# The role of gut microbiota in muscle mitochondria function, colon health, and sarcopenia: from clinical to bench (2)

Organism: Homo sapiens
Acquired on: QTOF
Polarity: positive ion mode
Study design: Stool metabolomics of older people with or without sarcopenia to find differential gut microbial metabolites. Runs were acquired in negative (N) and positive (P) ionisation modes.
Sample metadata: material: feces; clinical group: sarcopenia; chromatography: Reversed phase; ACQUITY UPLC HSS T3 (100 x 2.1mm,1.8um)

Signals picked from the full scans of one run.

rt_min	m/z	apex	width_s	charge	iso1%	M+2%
1.81	392.181	1.3e3	4	1	27	-
1.81	534.190	1.2e3	2	-	-	-
1.81	188.068	1.2e3	4	-	-	-
1.81	280.026	9.8e2	4	-	-	-
1.81	444.097	8.9e2	3	-	-	-
1.81	119.073	8.8e2	3	-	-	-
1.81	215.139	7.8e2	17	-	-	-
1.81	549.154	7.0e2	2	-	-	-
1.81	279.018	6.6e2	4	-	-	-
1.81	286.035	6.4e2	4	-	-	-
1.81	105.070	6.2e2	4	-	-	-
1.81	118.066	5.5e2	3	-	-	-
1.81	391.093	4.6e2	3	-	-	-
1.81	187.964	4.0e2	2	-	-	-
1.81	423.096	3.8e2	2	-	-	-
1.81	385.084	3.5e2	2	-	-	-
1.81	267.134	3.1e2	2	-	-	-
1.81	261.163	2.7e2	4	-	-	-
1.82	299.045	7.1e2	5	-	-	-
1.82	323.159	6.9e2	4	-	-	-
1.82	249.083	4.7e2	5	-	-	-
1.82	236.128	4.3e2	3	-	-	-
1.82	290.169	3.6e2	3	-	-	-
1.82	242.150	3.4e2	4	-	-	-
1.82	245.059	3.4e2	3	-	-	-
1.82	350.170	3.3e2	5	-	-	-
1.82	177.103	3.2e2	4	-	-	-
1.82	170.129	5.6e2	4	-	-	-
1.82	295.128	4.8e2	5	-	-	-
1.82	780.294	3.6e2	2	-	-	-
1.85	258.218	4.7e2	3	-	-	-
1.85	91.015	3.4e2	5	-	-	-
1.85	70.943	2.9e2	2	-	-	-
1.86	143.118	5.4e2	5	-	-	-
1.86	207.112	5.2e2	4	-	-	-
1.86	188.128	4.3e2	3	-	-	-
1.86	81.070	3.9e2	12	-	-	-
1.86	171.982	3.7e2	5	-	-	-
1.86	127.075	3.5e2	3	-	-	-
1.87	236.103	9.0e2	5	-	-	-
1.87	68.995	4.5e2	9	-	-	-
1.87	211.105	4.0e2	5	-	-	-
1.87	142.954	3.8e2	5	-	-	-
1.87	320.182	3.7e2	2	-	-	-
1.87	255.132	4.9e2	4	-	-	-
1.87	151.062	4.9e2	4	-	-	-
1.87	139.075	4.0e2	5	-	-	-
1.87	104.107	3.8e2	14	-	-	-
1.87	331.950	3.7e2	5	-	-	-
1.87	269.112	3.6e2	4	-	-	-
1.87	146.117	3.2e2	5	-	-	-
1.87	215.990	3.0e2	6	-	-	-
1.87	127.956	2.7e2	4	-	-	-
1.88	243.134	1.3e3	5	-	-	-
1.88	142.976	1.2e3	7	-	-	-
1.88	349.149	7.9e2	3	-	-	-
1.88	98.962	5.8e2	7	-	-	-
1.88	194.067	5.3e2	3	-	-	-
1.88	84.081	5.3e2	6	-	-	-
1.88	134.060	5.1e2	5	-	-	-
1.88	217.038	4.8e2	4	-	-	-
1.88	74.061	4.0e2	4	-	-	-
1.88	84.045	3.5e2	4	-	-	-
1.88	141.005	3.2e2	5	-	-	-
1.88	196.029	2.8e2	5	-	-	-
1.89	112.076	1.2e3	12	-	-	-
1.89	116.071	1.2e3	16	-	-	-
1.89	209.101	4.0e2	2	-	-	-
1.89	111.044	3.6e2	3	-	-	-
1.89	78.023	3.0e2	5	-	-	-
1.90	231.084	1.1e3	4	-	-	-
1.90	95.086	5.9e2	3	-	-	-
1.90	225.121	5.8e2	5	-	-	-
1.90	177.948	5.3e2	5	-	-	-
1.90	136.923	3.9e2	5	-	-	-
1.90	128.951	3.7e2	5	-	-	-
1.90	272.937	3.7e2	6	-	-	-
1.90	159.995	3.5e2	6	-	-	-
1.90	190.988	3.0e2	3	-	-	-
1.90	70.992	2.6e2	2	-	-	-
1.91	249.125	1.2e3	5	-	-	-
1.91	122.965	4.0e2	8	-	-	-
1.91	96.962	3.3e2	3	-	-	-
1.92	126.999	2.5e2	4	-	-	-
1.92	290.170	5.2e2	4	-	-	-
1.94	176.071	5.5e2	11	-	-	-
1.94	276.003	3.8e2	3	-	-	-
1.94	106.084	3.5e2	4	-	-	-
1.95	389.007	1.0e3	5	-	-	-
1.95	250.119	9.6e2	5	-	-	-
1.95	174.124	9.0e2	4	-	-	-
1.95	373.030	8.9e2	5	-	-	-
1.95	231.019	7.8e2	4	-	-	-
1.95	189.972	6.8e2	5	-	-	-
1.95	351.083	5.3e2	3	-	-	-
1.95	356.158	5.3e2	2	-	-	-
1.95	403.972	5.0e2	3	-	-	-
1.95	335.061	3.9e2	2	-	-	-
1.95	276.058	3.5e2	5	-	-	-
1.95	257.090	3.3e2	3	-	-	-
1.95	244.076	2.9e2	2	-	-	-
1.96	72.045	1.3e3	4	-	-	-
1.96	221.126	1.2e3	4	-	-	-
1.96	348.052	1.2e3	4	-	-	-
1.96	450.152	1.0e3	3	-	-	-
1.96	288.032	8.7e2	4	-	-	-
1.96	160.595	7.1e2	2	-	-	-
1.96	252.055	7.1e2	3	-	-	-
1.96	237.124	6.7e2	4	-	-	-
1.96	434.175	6.5e2	3	-	-	-
1.96	242.113	6.4e2	5	-	-	-
1.96	202.037	6.4e2	4	-	-	-
1.96	212.059	6.2e2	3	-	-	-
1.96	56.050	5.8e2	5	-	-	-
1.96	256.085	5.7e2	5	-	-	-
1.96	263.139	5.5e2	4	-	-	-
1.96	173.999	5.3e2	4	-	-	-
1.96	283.021	5.2e2	4	-	-	-
1.96	218.118	5.1e2	3	-	-	-
1.96	315.085	4.9e2	2	-	-	-
1.96	375.071	4.8e2	2	-	-	-
1.96	237.091	4.8e2	2	-	-	-
1.96	253.062	4.8e2	3	-	-	-
1.96	254.070	4.7e2	2	-	-	-
1.96	109.991	4.5e2	4	-	-	-
1.96	275.065	4.4e2	2	-	-	-
1.96	264.069	4.2e2	2	-	-	-
1.96	382.089	4.1e2	2	-	-	-
1.97	295.011	1.2e3	5	1	33	-
1.97	55.055	1.0e3	4	-	-	-
1.97	98.536	9.1e2	4	-	-	-
1.97	252.123	7.1e2	3	-	-	-
1.97	287.045	6.4e2	2	-	-	-
1.97	119.551	5.8e2	3	-	-	-
1.97	455.099	5.7e2	3	-	-	-
1.97	83.050	4.6e2	5	-	-	-
1.97	271.034	4.3e2	3	-	-	-
1.97	185.041	3.9e2	3	-	-	-
1.97	153.994	3.8e2	2	-	-	-
1.97	355.030	3.6e2	3	-	-	-
1.97	111.061	3.4e2	2	-	-	-
1.97	326.006	3.3e2	2	-	-	-
1.97	187.977	3.1e2	3	-	-	-
1.97	379.114	3.1e2	3	-	-	-
1.97	348.985	3.1e2	2	-	-	-
1.97	104.993	7.3e2	42	-	-	-
1.97	247.129	5.3e2	3	-	-	-
1.97	107.967	4.5e2	51	-	-	-
1.97	235.992	4.3e2	3	-	-	-
1.97	248.985	4.2e2	7	-	-	-
1.97	324.009	4.0e2	3	-	-	-
1.98	90.029	8.5e2	5	-	-	-
1.98	431.018	6.8e2	4	-	-	-
1.98	356.032	5.4e2	5	-	-	-
1.98	112.991	4.5e2	4	-	-	-
1.99	390.653	6.0e2	8	-	-	-
1.99	260.160	5.9e2	3	-	-	-
1.99	80.948	2.4e2	4	-	-	-
2.00	317.182	3.0e2	6	-	-	-
2.01	279.134	9.2e2	7	-	-	-
2.01	359.090	5.5e2	12	-	-	-
2.01	480.187	5.3e2	3	-	-	-
2.01	318.191	4.1e2	2	-	-	-
2.02	146.117	4.9e2	4	-	-	-
2.02	448.203	1.1e3	5	-	-	-
2.02	253.153	9.6e2	4	-	-	-
2.02	103.054	2.8e2	4	-	-	-
2.03	182.078	1.2e3	3	-	-	-
2.03	170.996	8.0e2	3	-	-	-
2.03	160.097	7.6e2	4	-	-	-
2.03	112.076	6.1e2	4	-	-	-
2.03	391.156	3.5e2	4	-	-	-
2.03	332.181	2.6e2	3	-	-	-
2.05	73.011	4.1e2	2	-	-	-
2.06	196.097	9.5e2	4	-	-	-
2.06	258.068	8.0e2	3	-	-	-
2.06	222.076	7.6e2	3	-	-	-
2.06	202.107	7.2e2	3	-	-	-
2.06	391.207	4.0e2	3	-	-	-
2.06	111.984	3.7e2	28	-	-	-
2.06	184.097	3.7e2	2	-	-	-
2.06	232.155	3.4e2	2	-	-	-
2.06	320.181	3.4e2	2	-	-	-
2.06	304.129	3.2e2	2	-	-	-
2.06	151.075	2.9e2	3	-	-	-
2.06	262.069	2.9e2	2	-	-	-
2.07	191.022	4.5e2	63	-	-	-
2.07	153.091	4.3e2	3	-	-	-
2.07	90.056	4.2e2	2	-	-	-
2.07	132.958	4.0e2	17	-	-	-
2.07	179.070	4.0e2	2	-	-	-
2.07	153.979	4.0e2	21	-	-	-
2.07	235.107	3.9e2	4	-	-	-
2.07	171.981	3.8e2	21	-	-	-
2.07	111.044	3.3e2	4	-	-	-
2.07	181.086	3.0e2	2	-	-	-
2.07	141.005	2.8e2	2	-	-	-
2.07	359.266	2.6e2	3	-	-	-
2.07	159.993	5.6e2	47	-	-	-
2.07	125.026	5.0e2	50	-	-	-
2.07	100.944	4.0e2	15	-	-	-
2.07	224.114	4.0e2	2	-	-	-
2.07	81.017	3.8e2	5	-	-	-
2.07	78.023	3.6e2	6	-	-	-
2.07	95.049	3.6e2	4	-	-	-
2.07	100.973	3.4e2	4	-	-	-
2.08	176.989	8.7e2	21	-	-	-
2.08	262.981	3.5e2	12	-	-	-
2.08	96.962	3.1e2	8	-	-	-
2.08	74.932	2.8e2	2	-	-	-
2.08	159.971	2.7e2	5	-	-	-
2.08	217.038	2.4e2	4	-	-	-
2.09	319.129	6.5e2	15	-	-	-
2.09	253.117	4.9e2	3	-	-	-
2.09	136.923	4.6e2	72	-	-	-
2.10	331.950	4.7e2	34	-	-	-
2.11	178.086	1.0e3	5	-	-	-
2.11	177.948	6.0e2	61	-	-	-
2.11	409.146	4.9e2	3	-	-	-
2.11	133.065	4.2e2	4	-	-	-
2.11	128.951	3.9e2	10	-	-	-
2.11	134.060	3.8e2	3	-	-	-
2.11	345.213	3.1e2	2	-	-	-
2.12	145.065	1.0e3	5	-	-	-
2.12	249.160	8.1e2	4	-	-	-
2.12	164.071	6.3e2	5	-	-	-
2.12	53.020	5.8e2	92	-	-	-
2.12	126.022	4.7e2	59	-	-	-
2.12	91.015	4.2e2	12	-	-	-
2.12	247.129	8.1e2	4	-	-	-
2.12	74.061	6.2e2	9	-	-	-
2.12	116.107	5.0e2	4	-	-	-
2.12	244.155	4.1e2	3	-	-	-
2.12	107.049	4.0e2	7	-	-	-
2.12	312.201	3.6e2	2	-	-	-
2.13	142.954	3.7e2	12	-	-	-
2.13	104.108	2.5e2	7	-	-	-
2.14	175.028	8.2e2	62	-	-	-
2.14	200.022	3.6e2	23	-	-	-
2.14	251.974	3.2e2	14	-	-	-
2.15	271.081	7.9e2	4	-	-	-
2.15	74.932	2.9e2	7	-	-	-
2.16	293.063	5.1e2	3	-	-	-
2.16	217.038	4.3e2	4	-	-	-
2.16	375.187	4.2e2	2	-	-	-
2.17	318.166	4.4e2	2	-	-	-
2.17	91.055	3.7e2	10	-	-	-
2.17	101.008	3.5e2	15	-	-	-
2.17	223.107	7.9e2	4	-	-	-
2.17	331.198	2.8e2	4	-	-	-
2.18	224.128	9.3e2	4	-	-	-
2.18	289.939	5.0e2	47	-	-	-
2.18	165.054	4.7e2	6	-	-	-
2.19	99.980	1.0e3	64	-	-	-
2.19	304.187	5.3e2	3	-	-	-
2.20	118.086	5.0e2	10	-	-	-
2.20	392.217	4.4e2	5	-	-	-
2.20	127.038	3.8e2	5	-	-	-
2.20	348.177	3.6e2	2	-	-	-
2.20	238.071	3.5e2	4	-	-	-
2.21	84.081	4.5e2	18	-	-	-
2.21	338.967	3.2e2	3	-	-	-
2.21	254.102	3.1e2	6	-	-	-
2.22	111.044	1.2e3	3	-	-	-
2.22	175.123	7.9e2	3	-	-	-
2.22	225.074	7.6e2	2	-	-	-
2.22	375.126	6.9e2	3	-	-	-
2.22	148.112	6.5e2	2	-	-	-
2.22	370.171	4.7e2	2	-	-	-
2.22	158.020	2.8e2	4	-	-	-
2.22	322.201	8.2e2	3	-	-	-
2.22	131.930	7.1e2	48	-	-	-
2.22	277.116	6.2e2	3	-	-	-
2.22	307.102	4.7e2	2	-	-	-
2.22	177.012	4.6e2	3	-	-	-
2.22	83.050	4.1e2	5	-	-	-
2.22	126.999	4.0e2	34	-	-	-
2.23	161.011	2.7e2	4	-	-	-
2.24	267.135	1.0e3	4	-	-	-
2.24	409.146	9.7e2	4	-	-	-
2.24	270.192	5.8e2	6	-	-	-
2.24	288.191	5.1e2	3	-	-	-
2.24	302.207	4.4e2	4	-	-	-
2.24	155.070	3.7e2	8	-	-	-
2.25	283.166	7.3e2	4	-	-	-
2.25	170.056	6.1e2	3	-	-	-
2.25	267.069	5.6e2	2	-	-	-
2.25	181.086	4.9e2	12	-	-	-
2.26	207.111	1.2e3	3	-	-	-
2.26	127.075	5.0e2	9	-	-	-
2.26	143.118	4.8e2	2	-	-	-
2.26	97.065	3.6e2	2	-	-	-
2.26	197.117	3.2e2	5	-	-	-
2.26	87.044	3.0e2	4	-	-	-
2.27	208.060	1.1e3	3	-	-	-
2.27	139.075	5.1e2	10	-	-	-
2.27	263.142	4.9e2	2	-	-	-
2.27	81.033	4.8e2	9	-	-	-
2.27	197.080	4.8e2	9	-	-	-
2.27	115.954	3.7e2	5	-	-	-
2.27	187.144	3.7e2	2	-	-	-
2.27	230.042	5.1e2	2	-	-	-
2.27	261.064	4.6e2	3	-	-	-
2.27	334.139	4.5e2	2	-	-	-
2.27	183.102	3.6e2	9	-	-	-
2.27	209.078	3.4e2	5	-	-	-
2.27	142.954	3.2e2	5	-	-	-
2.27	217.039	3.0e2	4	-	-	-
2.27	239.090	2.8e2	4	-	-	-
2.28	169.086	5.2e2	9	-	-	-
2.28	153.979	4.2e2	30	-	-	-
2.28	109.065	3.6e2	3	-	-	-
2.28	193.084	3.4e2	4	-	-	-
2.29	81.017	3.2e2	10	-	-	-
2.30	98.962	5.7e2	3	-	-	-
2.30	213.114	4.2e2	6	-	-	-
2.30	128.951	3.4e2	5	-	-	-
2.31	253.128	7.2e2	3	-	-	-
2.31	211.098	4.5e2	4	-	-	-
2.31	272.937	3.9e2	61	-	-	-
2.31	216.102	1.2e3	3	1	24	-
2.31	197.067	7.8e2	2	-	-	-
2.31	192.067	5.3e2	2	-	-	-
2.32	117.073	5.6e2	3	-	-	-
2.32	338.967	2.9e2	15	-	-	-
2.33	91.015	3.5e2	20	-	-	-
2.35	289.152	9.8e2	4	-	-	-
2.35	368.167	4.4e2	2	-	-	-
2.35	164.123	3.8e2	3	-	-	-
2.36	295.165	1.2e3	4	-	-	-
2.36	191.089	1.0e3	4	-	-	-
2.36	322.201	8.4e2	3	-	-	-
2.36	94.041	7.7e2	6	-	-	-
2.36	295.128	5.5e2	4	-	-	-
2.36	150.085	5.4e2	3	-	-	-
2.36	312.155	1.2e3	6	-	-	-
2.36	130.065	8.6e2	10	-	-	-
2.36	209.122	6.8e2	4	-	-	-
2.36	266.162	6.4e2	4	-	-	-
2.36	179.070	5.0e2	14	-	-	-
2.36	115.955	2.7e2	3	-	-	-
2.37	146.060	7.0e2	4	-	-	-
2.37	98.962	4.3e2	4	-	-	-
2.37	144.081	3.7e2	2	-	-	-
2.38	89.060	5.9e2	2	-	-	-
2.38	425.192	3.8e2	3	-	-	-
2.38	132.081	3.5e2	2	-	-	-
2.39	133.086	5.3e2	2	-	-	-
2.39	159.092	3.8e2	3	-	-	-
2.41	253.153	6.0e2	3	-	-	-
2.41	138.092	5.8e2	2	-	-	-
2.41	142.954	2.7e2	4	-	-	-
2.41	152.071	3.5e2	2	-	-	-
2.42	365.181	6.1e2	3	-	-	-
2.42	257.185	4.4e2	3	-	-	-
2.42	56.966	3.4e2	8	-	-	-
2.42	132.958	3.4e2	10	-	-	-
2.43	476.210	9.0e2	3	-	-	-
2.43	68.995	7.3e2	60	-	-	-
2.43	118.066	7.0e2	3	-	-	-
2.43	119.073	6.0e2	2	-	-	-
2.43	263.140	4.3e2	4	-	-	-
2.43	298.014	4.1e2	2	-	-	-
2.44	78.023	2.7e2	5	-	-	-
2.45	251.089	8.5e2	26	-	-	-
2.45	202.108	5.7e2	2	-	-	-
2.45	86.061	5.4e2	4	-	-	-
2.45	213.043	5.2e2	2	-	-	-
2.45	259.940	2.5e2	4	-	-	-
2.46	279.206	4.1e2	3	-	-	-
2.46	74.932	4.1e2	13	-	-	-
2.46	293.062	1.0e3	3	-	-	-
2.46	254.186	5.7e2	4	-	-	-
2.47	345.130	9.5e2	3	-	-	-
2.47	181.073	8.4e2	2	-	-	-
2.47	199.095	6.1e2	24	-	-	-
2.48	142.976	1.3e3	117	-	-	-
2.48	249.123	7.6e2	3	-	-	-
2.48	144.048	6.1e2	2	-	-	-
2.48	84.081	3.3e2	3	-	-	-
2.50	259.079	4.5e2	5	-	-	-
2.51	466.160	1.1e3	3	-	-	-
2.51	301.085	5.2e2	2	-	-	-
2.51	111.080	3.2e2	4	-	-	-
2.51	316.175	2.8e2	2	-	-	-
2.51	141.006	4.0e2	25	-	-	-
2.51	136.076	3.8e2	3	-	-	-
2.51	217.155	3.5e2	2	-	-	-
2.51	224.092	3.5e2	2	-	-	-
2.51	107.049	3.2e2	7	-	-	-
2.52	178.133	3.6e2	4	-	-	-
2.53	111.984	3.2e2	5	-	-	-
2.53	334.132	2.9e2	2	-	-	-
2.54	286.144	1.0e3	4	-	-	-
2.54	182.080	5.2e2	6	-	-	-
2.54	122.965	5.0e2	71	-	-	-
2.54	198.044	3.5e2	4	-	-	-
2.54	71.050	3.4e2	10	-	-	-
2.55	118.086	8.7e2	4	-	-	-
2.55	239.089	7.7e2	6	-	-	-
